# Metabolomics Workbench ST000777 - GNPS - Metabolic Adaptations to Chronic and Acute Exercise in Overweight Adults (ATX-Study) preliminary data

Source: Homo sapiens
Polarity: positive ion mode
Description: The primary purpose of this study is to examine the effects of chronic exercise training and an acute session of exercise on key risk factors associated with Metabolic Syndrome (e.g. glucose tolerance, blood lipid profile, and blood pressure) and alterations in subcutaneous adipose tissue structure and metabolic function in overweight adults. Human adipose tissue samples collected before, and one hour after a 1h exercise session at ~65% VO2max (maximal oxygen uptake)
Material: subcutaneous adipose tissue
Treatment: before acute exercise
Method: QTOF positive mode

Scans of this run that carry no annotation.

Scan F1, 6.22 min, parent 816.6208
184.072(13); 631.553(8); 758.565(100); 816.613(16)

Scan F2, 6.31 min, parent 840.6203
184.074(8); 655.564(100); 782.567(65)

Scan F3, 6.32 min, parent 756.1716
184.073(100)

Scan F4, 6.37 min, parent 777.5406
478.332(8); 502.327(8); 502.342(4); 575.493(4); 575.542(4); 592.536(13); 616.166(4); 649.426(5); 759.555(5); 777.545(100)

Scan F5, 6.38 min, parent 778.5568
184.072(10); 478.325(5); 479.326(3); 575.493(3); 579.536(64); 593.554(6); 720.543(6); 720.580(6); 758.565(5); 778.556(100)

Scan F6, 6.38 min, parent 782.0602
146.984(6); 184.073(100); 576.508(10); 597.472(6); 598.494(40); 721.477(5); 722.484(45); 758.570(7); 780.550(6); 782.052(8)

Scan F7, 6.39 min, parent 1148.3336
184.071(19); 758.567(98); 759.573(8); 780.552(100); 781.552(12); 782.570(8); 784.596(22); 1148.328(96)

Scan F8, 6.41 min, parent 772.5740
184.073(18); 337.271(2); 605.549(2); 631.502(3); 631.537(2); 712.472(3); 729.502(4); 764.562(3); 764.591(1); 772.581(100)

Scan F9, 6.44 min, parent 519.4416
129.136(4); 165.093(13); 398.969(6); 429.367(30); 429.386(4); 446.393(18); 519.445(100)

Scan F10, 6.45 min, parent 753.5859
184.073(2); 570.524(11); 580.540(9); 581.549(2); 672.239(1); 694.493(6); 694.519(16); 718.331(2); 736.558(2); 753.582(100)

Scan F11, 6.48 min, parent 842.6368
184.074(13); 657.577(7); 784.582(100); 842.632(31)

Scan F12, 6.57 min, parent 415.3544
88.116(2); 89.120(3); 151.075(44); 165.093(6); 177.093(15); 191.106(11); 205.127(11); 385.784(6); 415.357(100)
